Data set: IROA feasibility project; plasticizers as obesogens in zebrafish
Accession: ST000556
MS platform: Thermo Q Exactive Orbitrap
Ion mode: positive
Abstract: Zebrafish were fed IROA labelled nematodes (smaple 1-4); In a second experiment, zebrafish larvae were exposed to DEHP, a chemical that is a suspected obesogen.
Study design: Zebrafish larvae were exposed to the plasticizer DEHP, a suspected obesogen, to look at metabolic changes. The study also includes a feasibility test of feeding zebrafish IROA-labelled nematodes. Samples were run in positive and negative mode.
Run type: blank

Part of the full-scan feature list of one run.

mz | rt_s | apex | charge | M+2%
109.051 | 1025 | 4.1e4 | - | -
134.060 | 1025 | 1.4e5 | - | -
248.113 | 1025 | 9.1e4 | - | -
141.066 | 1025 | 6.2e4 | - | -
172.152 | 1025 | 3.9e4 | - | -
85.053 | 1025 | 6.7e4 | - | -
225.098 | 1026 | 9.4e4 | - | -
135.036 | 1026 | 5.2e4 | - | -
221.122 | 1026 | 4.4e4 | - | -
169.098 | 1026 | 3.7e4 | - | -
94.028 | 1026 | 2.1e4 | - | -
161.026 | 1026 | 5.3e4 | - | -
121.052 | 1026 | 5.2e4 | - | -
176.041 | 1026 | 3.2e4 | - | -
123.115 | 1026 | 6.7e4 | - | -
178.108 | 1026 | 5.3e4 | - | -
113.060 | 1026 | 3.7e4 | - | -
166.108 | 1027 | 1.3e5 | - | -
161.136 | 1027 | 8.8e4 | - | -
135.121 | 1027 | 8.8e4 | - | -
127.063 | 1027 | 4.1e4 | - | -
174.030 | 1027 | 2.3e4 | - | -
207.087 | 1027 | 1.2e5 | - | -
125.034 | 1027 | 7.4e4 | - | -
181.098 | 1027 | 4.6e4 | - | -
179.031 | 1027 | 4.1e4 | - | -
149.034 | 1027 | 1.3e5 | - | -
161.029 | 1027 | 1.2e5 | - | -
107.032 | 1027 | 6.9e4 | - | -
133.023 | 1027 | 4.3e4 | - | -
83.040 | 1027 | 1.7e4 | - | -
99.051 | 1028 | 1.3e5 | - | -
133.102 | 1028 | 4.1e4 | - | -
179.154 | 1028 | 4.0e4 | - | -
177.102 | 1029 | 1.3e5 | - | -
120.020 | 1029 | 3.4e4 | - | -
95.024 | 1029 | 4.4e4 | - | -
178.112 | 1029 | 4.3e4 | - | -
179.027 | 1029 | 2.8e4 | - | -
172.152 | 1029 | 1.8e4 | - | -
96.059 | 1029 | 1.8e4 | - | -
81.026 | 1030 | 8.9e4 | - | -
126.043 | 1030 | 4.1e4 | - | -
83.056 | 1030 | 1.0e5 | - | -
108.040 | 1030 | 8.6e4 | - | -
108.099 | 1030 | 6.5e4 | - | -
107.032 | 1030 | 4.4e4 | - | -
120.022 | 1030 | 3.6e4 | - | -
152.105 | 1030 | 2.5e4 | - | -
80.033 | 1030 | 8.9e4 | - | -
121.053 | 1030 | 9.2e4 | - | -
176.093 | 1030 | 7.5e4 | - | -
176.168 | 1030 | 5.1e4 | - | -
120.090 | 1030 | 4.2e4 | - | -
98.051 | 1030 | 1.9e4 | - | -
109.059 | 1031 | 1.6e4 | - | -
95.050 | 1031 | 1.2e5 | - | -
109.065 | 1031 | 5.7e4 | - | -
153.077 | 1031 | 4.7e4 | - | -
163.089 | 1032 | 9.5e4 | - | -
176.042 | 1032 | 3.9e4 | - | -
163.082 | 1032 | 3.4e4 | - | -
176.046 | 1032 | 2.9e4 | - | -
120.021 | 1032 | 4.3e4 | - | -
81.065 | 1032 | 4.0e4 | - | -
93.032 | 1032 | 3.3e4 | - | -
92.040 | 1032 | 1.6e4 | - | -
161.133 | 1033 | 9.0e4 | - | -
125.085 | 1033 | 2.4e4 | - | -
123.117 | 1033 | 7.5e4 | - | -
94.078 | 1033 | 5.4e4 | - | -
152.105 | 1033 | 2.8e4 | - | -
94.028 | 1034 | 7.9e4 | - | -
94.078 | 1036 | 5.3e4 | - | -
96.055 | 1036 | 1.9e4 | - | -
134.915 | 1036 | 3.5e4 | - | -
160.868 | 1036 | 1.8e4 | - | -
147.066 | 1036 | 1.8e4 | - | -
125.034 | 1036 | 1.6e4 | - | -
111.075 | 1037 | 2.8e4 | - | -
161.025 | 1037 | 5.7e4 | - | -
149.032 | 1037 | 4.5e4 | - | -
137.079 | 1037 | 2.1e4 | - | -
135.245 | 1038 | 2.7e4 | - | -
85.035 | 1038 | 5.8e4 | - | -
118.052 | 1038 | 5.2e4 | - | -
124.064 | 1038 | 4.2e4 | - | -
161.029 | 1039 | 5.8e4 | - | -
149.036 | 1039 | 5.2e4 | - | -
85.020 | 1039 | 3.9e4 | - | -
94.030 | 1039 | 3.6e4 | - | -
85.060 | 1039 | 5.3e4 | - | -
177.089 | 1039 | 1.6e4 | - | -
85.035 | 1040 | 5.3e4 | - | -
135.123 | 1041 | 7.5e4 | - | -
80.033 | 1043 | 5.1e4 | - | -
98.047 | 1044 | 4.0e4 | - | -
94.077 | 1044 | 3.3e4 | - | -
86.037 | 1044 | 6.5e4 | - | -
85.020 | 1044 | 5.5e4 | - | -
85.035 | 1048 | 5.4e4 | - | -
86.036 | 1048 | 6.5e4 | - | -
81.041 | 1049 | 6.1e4 | - | -
